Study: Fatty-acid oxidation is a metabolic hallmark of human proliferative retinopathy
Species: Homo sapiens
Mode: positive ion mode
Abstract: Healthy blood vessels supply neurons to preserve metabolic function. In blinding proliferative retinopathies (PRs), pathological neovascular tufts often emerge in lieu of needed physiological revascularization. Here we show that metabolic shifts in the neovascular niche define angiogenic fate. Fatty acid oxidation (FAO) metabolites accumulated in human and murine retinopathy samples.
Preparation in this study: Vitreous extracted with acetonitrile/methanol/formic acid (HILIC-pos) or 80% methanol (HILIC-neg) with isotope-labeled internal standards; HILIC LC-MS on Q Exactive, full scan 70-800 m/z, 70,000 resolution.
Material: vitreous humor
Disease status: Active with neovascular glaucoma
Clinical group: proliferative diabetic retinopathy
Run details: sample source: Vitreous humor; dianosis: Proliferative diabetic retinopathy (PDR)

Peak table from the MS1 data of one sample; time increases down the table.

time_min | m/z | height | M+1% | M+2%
6.38 | 158.961 | 2.3e5 | - | -
6.38 | 408.787 | 2.0e5 | - | -
6.38 | 328.915 | 2.0e5 | - | -
6.38 | 171.993 | 1.8e5 | - | -
6.38 | 130.966 | 1.8e5 | - | -
6.38 | 415.211 | 1.8e5 | - | -
6.38 | 214.085 | 1.6e5 | - | -
6.38 | 128.951 | 1.4e5 | - | -
6.38 | 313.321 | 1.4e5 | 30 | -
6.38 | 236.938 | 1.4e5 | - | -
6.38 | 169.977 | 1.3e5 | - | -
6.38 | 199.988 | 1.3e5 | - | -
6.38 | 249.970 | 1.2e5 | - | -
6.38 | 659.481 | 1.2e5 | 95 | -
6.38 | 449.814 | 1.2e5 | - | -
6.38 | 340.916 | 1.1e5 | - | -
6.38 | 162.112 | 1.1e5 | - | -
6.38 | 226.012 | 8.9e4 | - | -
6.40 | 118.065 | 7.8e5 | - | -
6.40 | 146.154 | 1.2e5 | - | -
6.41 | 305.158 | 3.7e5 | - | -
6.41 | 492.816 | 1.1e5 | - | -
6.42 | 100.050 | 2.3e5 | - | -
6.42 | 230.248 | 1.1e5 | - | -
6.43 | 165.113 | 6.0e5 | - | -
6.43 | 453.785 | 2.8e5 | - | -
6.43 | 299.913 | 1.4e5 | - | -
6.43 | 276.897 | 1.0e5 | - | -
6.43 | 124.087 | 1.7e6 | - | -
6.43 | 274.180 | 2.1e5 | 18 | -
6.43 | 122.032 | 1.3e5 | - | -
6.44 | 101.071 | 1.2e6 | - | -
6.44 | 293.084 | 1.2e5 | - | -
6.45 | 645.466 | 1.7e5 | 61 | -
6.45 | 116.107 | 1.2e5 | - | -
6.45 | 194.118 | 1.0e5 | - | -
6.45 | 214.084 | 9.2e4 | - | -
6.46 | 365.105 | 4.9e5 | 14 | -
6.48 | 523.855 | 1.1e5 | 39 | -
6.48 | 214.095 | 9.0e4 | - | -
6.49 | 250.178 | 4.2e5 | - | -
6.49 | 285.290 | 3.5e5 | 16 | -
6.50 | 151.075 | 1.0e5 | - | -
6.50 | 114.066 | 7.4e5 | - | -
6.50 | 385.379 | 6.6e5 | 23 | -
6.50 | 142.123 | 3.4e5 | - | -
6.50 | 80.948 | 1.1e5 | - | -
6.50 | 681.494 | 9.9e4 | 84 | -
6.51 | 136.048 | 9.8e5 | - | -
6.51 | 227.175 | 8.0e5 | 24 | -
6.51 | 217.107 | 5.8e5 | - | -
6.51 | 100.112 | 4.7e5 | - | -
6.51 | 475.325 | 3.6e5 | 26 | -
6.51 | 498.401 | 9.7e4 | 26 | -
6.52 | 138.091 | 2.9e5 | 10 | -
6.52 | 114.128 | 1.6e5 | - | -
6.52 | 184.144 | 1.5e5 | - | -
6.53 | 160.133 | 3.7e5 | - | -
6.53 | 476.306 | 3.3e5 | 21 | -
6.54 | 171.149 | 1.7e6 | - | -
6.54 | 252.149 | 6.0e5 | 18 | -
6.54 | 234.927 | 1.0e5 | - | -
6.55 | 100.112 | 8.2e5 | 6 | -
6.55 | 86.071 | 5.9e5 | - | -
6.55 | 156.138 | 2.3e5 | - | -
6.55 | 144.138 | 1.1e5 | - | -
6.56 | 257.176 | 1.2e5 | - | -
6.56 | 83.085 | 1.1e5 | - | -
6.57 | 184.985 | 8.6e5 | - | -
6.57 | 97.969 | 4.0e5 | - | -
6.57 | 217.014 | 3.9e5 | - | -
6.57 | 139.988 | 3.8e5 | - | -
6.57 | 186.981 | 3.3e5 | - | -
6.57 | 125.986 | 3.3e5 | - | -
6.57 | 181.988 | 2.4e5 | - | -
6.57 | 287.889 | 1.8e5 | - | -
6.57 | 167.013 | 1.8e5 | - | -
6.57 | 174.953 | 1.4e5 | - | -
6.57 | 328.915 | 1.1e5 | - | -
6.57 | 113.060 | 1.0e5 | - | -
6.57 | 255.017 | 9.2e4 | - | -
6.57 | 152.022 | 2.4e5 | - | -
6.57 | 114.660 | 2.3e5 | - | -
6.57 | 228.122 | 2.3e5 | - | -
6.57 | 113.476 | 2.1e5 | - | -
6.57 | 250.104 | 1.6e5 | - | -
6.57 | 667.478 | 1.5e5 | 72 | -
6.57 | 358.310 | 1.4e5 | - | -
6.57 | 117.091 | 1.0e5 | - | -
6.58 | 86.071 | 1.4e6 | 2 | -
6.58 | 299.889 | 2.8e5 | - | -
6.58 | 171.993 | 1.9e5 | - | -
6.58 | 213.991 | 1.8e5 | - | -
6.58 | 112.112 | 1.1e5 | - | -
6.59 | 158.027 | 1.7e6 | - | -
6.59 | 217.107 | 6.2e5 | - | -
6.59 | 137.045 | 3.6e5 | - | -
6.59 | 146.154 | 2.8e5 | - | -
6.59 | 300.043 | 1.8e5 | - | -
6.59 | 173.081 | 1.3e5 | - | -
